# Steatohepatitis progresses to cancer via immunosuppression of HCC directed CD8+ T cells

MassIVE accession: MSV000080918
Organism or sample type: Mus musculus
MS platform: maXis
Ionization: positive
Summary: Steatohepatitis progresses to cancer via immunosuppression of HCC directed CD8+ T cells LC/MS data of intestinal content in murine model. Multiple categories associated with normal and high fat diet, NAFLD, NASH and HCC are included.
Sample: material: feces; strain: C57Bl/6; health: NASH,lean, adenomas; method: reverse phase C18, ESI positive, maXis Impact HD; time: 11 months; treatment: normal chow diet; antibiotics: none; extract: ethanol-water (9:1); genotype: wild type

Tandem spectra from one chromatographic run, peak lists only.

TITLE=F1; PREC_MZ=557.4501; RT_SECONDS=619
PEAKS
(85.0632, 3.8)
(157.1007, 4.0)
(184.0778, 3.7)
(238.0077, 5.6)
(269.0828, 5.2)
(301.1659, 4.6)
(301.2087, 100.0)
(302.1569, 3.7)
(302.2155, 18.1)
(331.9936, 4.1)
(483.2088, 4.0)
(486.3608, 7.7)
(493.2810, 3.9)
(555.2888, 5.1)

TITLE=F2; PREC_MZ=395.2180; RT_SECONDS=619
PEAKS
(158.9977, 14.1)
(174.9875, 17.3)
(176.9883, 20.9)
(313.1623, 23.8)
(331.1744, 26.4)
(333.1696, 15.4)
(349.1786, 14.4)
(353.2885, 13.9)
(354.2014, 22.0)
(367.1958, 40.1)
(372.2008, 52.3)
(393.2262, 16.0)
(393.2546, 16.2)
(393.2984, 100.0)

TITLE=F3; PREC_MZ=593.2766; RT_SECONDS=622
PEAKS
(431.1908, 5.8)
(432.1912, 2.8)
(433.2356, 2.5)
(434.2448, 4.1)
(445.1892, 5.1)
(446.2049, 4.6)
(447.2247, 3.8)
(460.2237, 6.0)
(461.2304, 2.8)
(505.2243, 3.4)
(505.2545, 2.8)
(533.2592, 29.6)
(534.2606, 12.3)
(593.2769, 100.0)

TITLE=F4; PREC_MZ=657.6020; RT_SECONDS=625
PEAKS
(141.1299, 9.6)
(240.1083, 8.3)
(255.0457, 10.9)
(265.2485, 16.3)
(305.0824, 9.8)
(311.2947, 100.0)
(312.2952, 24.9)
(315.0861, 8.3)
(326.1829, 9.8)
(329.3062, 13.2)
(335.2384, 8.8)
(408.1960, 8.6)
(494.1543, 9.8)
(655.3698, 9.6)

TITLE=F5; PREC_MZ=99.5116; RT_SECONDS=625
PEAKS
(89.0008, 35.7)
(91.0032, 21.4)
(96.0102, 32.6)
(97.0089, 100.0)

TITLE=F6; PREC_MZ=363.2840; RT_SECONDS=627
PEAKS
(80.9476, 62.1)
(95.0831, 75.6)
(107.9658, 56.8)
(131.0006, 48.6)
(189.0051, 100.0)
(193.0842, 62.1)
(195.0937, 54.0)
(211.1551, 59.4)
(250.8727, 67.5)
(303.0923, 67.5)
(318.2410, 56.8)
(339.2210, 56.8)
(361.1736, 51.3)
(361.2302, 62.1)

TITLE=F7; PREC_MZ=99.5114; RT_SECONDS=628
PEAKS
(74.9348, 81.8)
(88.0002, 83.3)
(92.9482, 24.2)
(97.0077, 97.0)
(98.0042, 100.0)

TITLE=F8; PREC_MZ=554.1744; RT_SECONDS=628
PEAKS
(207.0323, 11.3)
(223.0610, 65.3)
(225.0411, 40.3)
(281.0492, 16.5)
(285.0070, 21.1)
(297.0815, 17.2)
(299.0590, 29.3)
(300.0606, 9.8)
(355.0677, 39.3)
(356.0703, 16.8)
(371.0988, 100.0)
(372.1023, 24.8)
(373.0987, 21.0)
(411.3615, 13.1)

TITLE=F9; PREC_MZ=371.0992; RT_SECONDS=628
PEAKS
(92.0626, 14.6)
(250.9029, 11.8)
(266.9956, 17.1)
(285.0143, 47.6)
(285.9435, 11.8)
(286.0018, 11.8)
(286.9989, 15.9)
(299.0607, 26.4)
(329.1830, 12.6)
(355.0668, 100.0)
(356.0758, 30.1)
(357.0660, 38.2)
(369.3543, 13.8)
(371.0981, 15.4)

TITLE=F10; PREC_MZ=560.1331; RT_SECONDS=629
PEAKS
(202.1236, 13.6)
(224.0634, 13.6)
(226.0595, 12.1)
(227.0368, 11.6)
(300.0745, 24.0)
(302.0543, 17.6)
(303.0593, 11.3)
(357.0685, 22.3)
(372.1014, 19.9)
(373.1100, 12.1)
(374.1013, 22.0)
(415.7919, 11.3)
(558.4108, 19.6)
(560.1321, 100.0)

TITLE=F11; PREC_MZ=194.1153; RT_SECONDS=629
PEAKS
(89.0586, 7.1)
(131.0690, 6.2)
(131.9510, 9.8)
(135.0429, 20.5)
(138.0681, 7.4)
(154.9720, 11.0)
(194.1185, 100.0)

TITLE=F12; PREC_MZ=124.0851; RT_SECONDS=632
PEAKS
(109.0198, 4.5)
(124.0853, 100.0)

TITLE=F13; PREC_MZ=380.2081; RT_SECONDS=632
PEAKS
(164.9943, 15.9)
(167.0316, 14.7)
(181.0168, 15.6)
(185.0084, 38.7)
(189.0031, 54.9)
(199.0253, 19.9)
(201.0205, 28.6)
(203.0199, 18.8)
(339.1779, 83.0)
(340.1871, 21.4)
(341.1767, 26.9)
(357.1928, 100.0)
(359.1895, 37.9)
(380.2074, 14.2)

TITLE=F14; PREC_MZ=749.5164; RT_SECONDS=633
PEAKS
(180.1096, 8.1)
(184.0658, 6.4)
(199.1579, 5.2)
(298.2453, 5.7)
(337.2364, 9.7)
(349.2685, 9.0)
(435.2606, 10.6)
(436.2794, 10.9)
(437.2679, 6.3)
(606.4880, 4.9)
(688.0370, 5.5)
(747.4479, 10.2)
(747.5372, 10.6)
(749.5142, 100.0)

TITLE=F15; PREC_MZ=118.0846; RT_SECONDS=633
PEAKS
(94.9441, 4.5)
(107.0159, 6.9)
(108.0073, 5.4)
(115.9614, 6.7)
(118.0847, 100.0)

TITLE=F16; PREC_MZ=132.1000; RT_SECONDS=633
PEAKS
(78.9994, 7.4)
(86.0958, 100.0)
(90.9752, 5.1)
(97.0098, 9.2)
(111.0184, 13.6)
(115.9638, 6.4)
(119.0203, 7.6)
(120.9604, 8.5)
(125.9578, 5.3)
(132.0995, 53.6)

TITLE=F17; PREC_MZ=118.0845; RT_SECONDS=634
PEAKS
(76.9317, 3.4)
(94.9412, 3.6)
(118.0837, 100.0)

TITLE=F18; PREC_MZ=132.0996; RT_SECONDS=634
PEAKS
(79.9950, 10.6)
(86.0955, 84.1)
(87.0950, 6.5)
(106.0149, 25.7)
(111.0193, 33.5)
(115.0637, 9.0)
(115.9655, 8.6)
(121.0209, 11.4)
(125.9679, 8.2)
(132.1008, 100.0)

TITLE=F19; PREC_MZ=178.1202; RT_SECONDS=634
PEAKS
(91.0542, 10.2)
(97.0763, 8.1)
(119.0450, 15.0)
(120.0501, 9.3)
(135.9215, 7.2)
(137.9176, 6.6)
(178.1188, 100.0)

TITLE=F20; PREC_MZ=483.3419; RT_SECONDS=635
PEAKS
(85.0299, 9.2)
(155.0090, 7.1)
(245.1044, 10.5)
(250.9535, 9.2)
(255.1562, 7.4)
(303.9697, 7.1)
(313.2742, 7.6)
(317.9936, 7.4)
(350.7883, 7.4)
(356.1822, 11.8)
(418.0641, 12.6)
(480.9656, 7.1)
(481.3659, 27.1)
(483.3450, 100.0)

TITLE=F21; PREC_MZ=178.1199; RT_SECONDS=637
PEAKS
(91.0519, 10.3)
(94.9023, 8.2)
(101.0947, 5.0)
(116.9720, 7.4)
(119.0496, 19.2)
(121.0695, 7.8)
(135.9144, 11.7)
(137.0878, 7.4)
(153.9352, 31.9)
(155.9308, 8.9)
(155.9665, 6.7)
(178.1192, 100.0)

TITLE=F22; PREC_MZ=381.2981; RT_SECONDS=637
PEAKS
(153.0226, 2.3)
(167.0079, 2.5)
(185.0088, 7.5)
(188.0159, 3.1)
(241.0571, 3.0)
(339.1813, 16.3)
(340.1800, 7.9)
(341.1755, 3.6)
(341.2517, 2.5)
(357.1903, 10.0)
(358.1963, 6.0)
(359.1807, 8.7)
(378.7704, 2.6)
(381.2962, 100.0)

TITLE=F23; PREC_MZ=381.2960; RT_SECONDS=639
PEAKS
(141.9830, 5.5)
(171.9992, 5.4)
(185.0218, 5.2)
(189.0058, 9.9)
(203.0161, 4.6)
(216.0225, 4.6)
(223.1083, 5.2)
(321.1278, 7.1)
(339.1873, 16.1)
(341.1681, 13.6)
(342.1732, 4.6)
(357.1902, 9.4)
(378.7888, 7.1)
(381.2980, 100.0)

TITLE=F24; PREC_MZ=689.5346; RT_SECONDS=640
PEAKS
(277.2132, 25.0)
(279.2287, 69.3)
(280.2349, 23.5)
(281.2481, 44.3)
(297.2368, 47.0)
(299.2583, 29.2)
(315.2536, 55.1)
(333.2592, 26.8)
(337.2529, 25.0)
(355.2608, 59.6)
(357.2764, 100.0)
(358.2836, 33.1)
(373.2677, 30.7)
(653.5179, 33.1)

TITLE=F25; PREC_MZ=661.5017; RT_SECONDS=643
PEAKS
(126.0486, 4.0)
(184.1346, 5.5)
(202.9085, 4.8)
(217.0854, 4.3)
(255.1722, 4.4)
(273.1880, 5.1)
(273.7663, 3.6)
(292.8271, 4.1)
(337.2321, 8.3)
(355.2624, 9.9)
(496.7986, 4.0)
(528.7966, 4.0)
(659.4954, 4.1)
(661.5015, 100.0)

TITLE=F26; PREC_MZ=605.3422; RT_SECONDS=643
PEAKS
(109.1051, 8.7)
(133.0980, 8.4)
(144.0641, 8.2)
(145.0872, 13.9)
(205.0876, 8.2)
(247.0339, 14.9)
(256.1025, 8.4)
(265.0431, 16.1)
(383.3640, 16.1)
(437.2846, 8.4)
(444.2653, 9.9)
(461.2640, 17.8)
(603.4102, 11.3)
(605.3441, 100.0)

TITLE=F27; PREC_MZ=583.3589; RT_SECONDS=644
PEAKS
(145.0836, 100.0)
(159.0992, 14.5)
(287.8032, 7.8)
(341.3036, 75.7)
(342.3036, 26.2)
(397.2517, 7.6)
(397.3619, 16.1)
(398.3837, 9.0)
(434.8847, 6.7)
(512.2941, 6.7)
(547.3409, 38.8)
(548.3498, 7.1)
(580.4039, 9.0)
(581.4521, 8.8)

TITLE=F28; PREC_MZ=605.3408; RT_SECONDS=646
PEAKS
(145.0871, 21.3)
(178.0036, 11.0)
(261.1323, 8.8)
(261.9935, 9.7)
(265.0466, 15.7)
(301.0073, 9.1)
(309.2530, 11.6)
(341.3078, 9.4)
(367.3134, 11.0)
(461.2572, 13.5)
(566.4815, 10.0)
(601.6115, 8.5)
(603.4116, 16.6)
(605.3444, 100.0)

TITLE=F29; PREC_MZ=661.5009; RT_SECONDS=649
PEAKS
(262.2224, 1.1)
(337.2319, 34.1)
(338.2368, 9.1)
(339.2854, 1.3)
(347.2538, 8.6)
(348.2515, 2.3)
(355.2621, 2.6)
(373.2718, 0.9)
(460.0022, 1.1)
(617.3337, 1.1)
(658.4556, 1.0)
(659.3463, 0.9)
(659.4706, 1.2)
(661.4998, 100.0)

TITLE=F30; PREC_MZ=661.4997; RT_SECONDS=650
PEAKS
(316.2542, 2.0)
(324.1581, 2.1)
(337.2323, 40.0)
(338.2371, 7.8)
(339.2885, 2.6)
(347.2555, 13.7)
(348.2477, 3.0)
(355.2644, 2.7)
(356.2658, 3.0)
(477.0049, 2.0)
(579.1592, 2.1)
(658.3775, 2.2)
(659.4848, 3.8)
(661.4973, 100.0)
